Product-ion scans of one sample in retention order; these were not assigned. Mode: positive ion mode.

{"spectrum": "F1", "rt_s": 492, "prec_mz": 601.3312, "data": [[179.074,13],[259.043,14],[315.108,41],[316.111,5],[443.197,4],[471.191,10],[499.259,11],[501.275,4],[527.255,16],[528.259,5],[545.267,18],[546.269,5],[599.431,3],[601.331,100]]}

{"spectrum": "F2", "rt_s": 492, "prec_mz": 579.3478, "data": [[153.001,8],[180.996,47],[199.007,10],[216.998,8],[219.013,9],[235.008,41],[237.061,7],[244.993,19],[263.004,100],[264.009,10],[319.068,12],[375.132,8],[393.146,7],[577.415,7]]}

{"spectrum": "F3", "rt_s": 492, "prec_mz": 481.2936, "data": [[425.227,9],[426.225,3],[443.370,3],[478.349,5],[478.417,2],[479.312,7],[479.351,16],[481.293,100]]}

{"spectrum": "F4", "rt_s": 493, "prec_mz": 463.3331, "data": [[89.065,1],[109.105,1],[127.047,1],[128.046,2],[165.097,3],[199.030,1],[337.124,1],[428.377,2],[461.341,28],[463.333,100]]}

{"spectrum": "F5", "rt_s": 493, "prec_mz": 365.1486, "data": [[105.037,3],[243.114,4],[261.107,3],[363.388,4],[365.148,100]]}

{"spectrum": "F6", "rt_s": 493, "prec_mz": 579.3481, "data": [[153.000,6],[162.985,8],[180.996,47],[199.007,9],[216.997,8],[219.013,9],[235.008,32],[237.061,9],[244.993,20],[263.005,100],[264.008,9],[319.069,15],[393.143,5],[449.208,6]]}

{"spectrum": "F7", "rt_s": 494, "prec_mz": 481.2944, "data": [[125.102,2],[423.194,2],[424.213,2],[425.230,8],[426.231,2],[443.338,2],[478.344,2],[479.282,8],[479.353,10],[481.293,100]]}

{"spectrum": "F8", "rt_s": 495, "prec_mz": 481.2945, "data": [[351.160,3],[367.150,7],[423.210,17],[424.215,4],[425.226,4],[426.233,2],[443.336,3],[463.333,4],[478.365,2],[479.277,50],[479.355,18],[481.294,100]]}

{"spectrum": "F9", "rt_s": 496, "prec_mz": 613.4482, "data": [[317.183,5],[318.189,1],[337.114,2],[389.186,1],[431.127,3],[561.260,3],[583.420,1],[609.928,2],[610.434,4],[610.932,1],[611.443,7],[613.444,100]]}

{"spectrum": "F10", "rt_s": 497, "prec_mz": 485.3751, "data": [[353.281,1],[419.193,1],[443.327,1],[482.300,2],[482.352,1],[482.391,2],[483.291,1],[483.378,10],[485.373,100]]}

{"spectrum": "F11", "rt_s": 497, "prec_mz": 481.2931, "data": [[367.145,14],[368.155,3],[423.214,31],[424.220,10],[425.222,3],[441.248,3],[443.330,4],[478.345,5],[479.182,3],[479.277,100],[479.352,25],[481.292,22]]}

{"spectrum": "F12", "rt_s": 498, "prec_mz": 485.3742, "data": [[163.081,2],[441.346,2],[443.322,2],[482.377,2],[483.379,12],[485.371,100]]}

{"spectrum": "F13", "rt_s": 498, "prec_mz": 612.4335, "data": [[179.075,2],[259.044,1],[267.166,1],[269.148,3],[315.106,2],[317.186,5],[389.183,1],[515.252,1],[561.261,2],[609.370,3],[609.430,9],[609.928,6],[610.430,4],[612.434,100]]}

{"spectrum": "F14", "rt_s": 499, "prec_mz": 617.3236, "data": [[179.074,8],[259.045,10],[269.144,16],[315.107,27],[317.184,15],[331.104,8],[389.184,10],[540.025,13],[561.260,12],[613.444,9],[613.937,15],[614.449,49],[615.454,39],[617.324,100]]}

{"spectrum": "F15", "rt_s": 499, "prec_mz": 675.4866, "data": [[337.116,28],[338.122,6],[349.190,2],[365.148,51],[366.150,9],[419.237,1],[671.899,1],[672.491,8],[672.955,3],[673.506,27],[675.486,100]]}

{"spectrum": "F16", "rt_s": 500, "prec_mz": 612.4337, "data": [[117.094,1],[179.075,1],[259.043,1],[269.142,2],[283.271,1],[315.108,3],[317.182,2],[333.123,1],[389.187,1],[609.355,2],[609.426,5],[609.935,2],[610.424,3],[612.434,100]]}

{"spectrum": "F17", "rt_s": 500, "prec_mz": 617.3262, "data": [[179.076,9],[259.042,11],[269.145,18],[275.040,7],[315.107,28],[317.182,7],[389.182,11],[540.021,12],[561.261,14],[613.441,6],[613.938,23],[614.450,35],[615.457,22],[617.325,100]]}

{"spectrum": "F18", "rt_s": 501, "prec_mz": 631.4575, "data": [[117.095,1],[305.172,1],[333.181,2],[335.231,2],[337.226,1],[389.257,1],[447.313,1],[589.371,2],[628.463,5],[629.478,23],[631.459,100]]}

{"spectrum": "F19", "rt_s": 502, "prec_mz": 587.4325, "data": [[115.044,1],[143.038,2],[189.046,1],[233.098,1],[245.109,1],[295.165,1],[323.156,1],[379.223,3],[397.236,4],[411.382,1],[533.265,4],[584.427,3],[585.452,20],[587.431,100]]}

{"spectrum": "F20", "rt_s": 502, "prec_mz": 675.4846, "data": [[243.108,2],[337.115,27],[338.117,2],[349.194,2],[365.147,51],[366.148,6],[619.420,1],[671.970,2],[672.481,9],[672.967,5],[673.502,32],[673.931,1],[673.971,1],[675.485,100]]}

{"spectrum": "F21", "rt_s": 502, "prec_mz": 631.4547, "data": [[175.139,1],[305.170,2],[319.233,1],[331.223,2],[333.176,2],[335.228,1],[589.366,1],[628.364,1],[628.424,4],[628.457,5],[628.927,2],[629.474,14],[629.931,1],[631.457,100]]}

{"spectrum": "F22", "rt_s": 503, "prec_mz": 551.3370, "data": [[421.198,2],[449.265,8],[450.268,3],[451.281,7],[477.260,8],[478.263,3],[493.254,3],[495.271,5],[496.276,2],[548.377,3],[548.416,2],[549.319,15],[549.391,5],[551.335,100]]}

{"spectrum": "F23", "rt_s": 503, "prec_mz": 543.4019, "data": [[158.123,1],[217.113,1],[223.066,1],[251.065,1],[337.115,2],[505.303,2],[540.409,2],[541.319,1],[541.422,18],[543.404,100]]}

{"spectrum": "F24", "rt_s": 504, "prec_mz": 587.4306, "data": [[261.144,1],[283.274,1],[317.187,1],[379.221,1],[411.372,1],[441.331,1],[527.347,1],[535.309,1],[536.316,1],[584.375,1],[584.436,2],[584.902,1],[585.451,13],[587.431,100]]}

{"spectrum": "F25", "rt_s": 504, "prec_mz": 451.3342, "data": [[109.107,10],[121.105,8],[283.275,14],[407.339,10],[437.363,10],[449.271,9],[449.326,22],[451.333,100]]}

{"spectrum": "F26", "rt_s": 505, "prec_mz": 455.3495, "data": [[133.105,1],[149.138,1],[331.232,1],[435.340,1],[437.358,2],[452.334,5],[453.351,6],[455.348,100]]}

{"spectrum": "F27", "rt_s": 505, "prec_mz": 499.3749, "data": [[121.103,1],[261.121,1],[461.312,1],[483.358,1],[496.368,1],[497.392,11],[499.376,100]]}

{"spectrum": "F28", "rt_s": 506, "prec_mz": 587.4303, "data": [[142.127,2],[261.141,2],[291.166,2],[315.167,1],[317.180,1],[411.377,2],[451.334,2],[517.362,1],[583.922,2],[584.411,14],[584.896,10],[585.451,35],[585.907,3],[587.430,100]]}

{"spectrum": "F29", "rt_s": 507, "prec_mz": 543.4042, "data": [[156.144,3],[217.109,1],[251.064,2],[337.119,3],[391.298,1],[503.293,2],[540.368,7],[540.875,3],[541.303,1],[541.423,27],[541.869,2],[543.404,100]]}

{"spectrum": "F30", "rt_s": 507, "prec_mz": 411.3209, "data": [[409.336,5],[411.319,100]]}

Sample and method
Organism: Homo sapiens
Acquired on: impact
Method: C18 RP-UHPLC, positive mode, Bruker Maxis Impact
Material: Urine
Dataset: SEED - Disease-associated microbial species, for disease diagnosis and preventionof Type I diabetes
